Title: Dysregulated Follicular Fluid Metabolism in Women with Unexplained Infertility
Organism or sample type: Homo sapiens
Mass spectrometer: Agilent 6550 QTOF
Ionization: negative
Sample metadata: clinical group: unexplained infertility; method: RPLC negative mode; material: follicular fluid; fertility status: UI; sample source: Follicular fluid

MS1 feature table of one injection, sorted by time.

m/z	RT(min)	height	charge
184.9493	0.19	3.4e2	-
140.9176	0.21	5.1e2	-
122.8927	0.23	5.0e2	-
313.8780	0.23	3.2e2	-
165.8358	0.24	6.0e2	-
268.9117	0.26	7.0e2	-
194.9262	0.26	5.1e2	-
286.9917	0.30	4.5e2	-
190.8893	0.31	6.2e2	-
170.9862	0.33	4.0e2	-
254.9879	0.33	3.7e2	-
125.8717	0.35	4.2e2	-
310.8837	0.35	4.1e2	-
286.9113	0.35	3.7e2	-
326.9879	0.35	3.3e2	-
297.8213	0.36	3.6e2	-
270.9083	0.38	1.2e3	-
154.9548	0.38	1.1e3	-
258.7627	0.38	3.6e2	-
186.8736	0.38	3.5e2	-
178.8565	0.38	3.3e2	-
134.9161	0.40	7.2e2	-
266.9832	0.41	3.9e2	-
262.9941	0.41	3.1e2	-
144.9467	0.41	3.0e2	-
230.9862	0.43	6.7e2	-
207.8345	0.43	6.0e2	-
182.9521	0.43	4.7e2	-
136.8624	0.45	5.8e2	-
135.8933	0.45	5.4e2	-
268.9097	0.45	5.1e2	-
292.9837	0.45	3.5e2	-
248.9963	0.48	3.8e2	-
236.9934	0.48	2.8e2	-
176.8338	0.52	1.2e3	-
252.9415	0.52	5.1e2	-
160.9107	0.53	4.4e2	-
270.9824	0.53	4.1e2	-
254.7687	0.53	3.1e2	-
121.0281	0.53	3.0e2	-
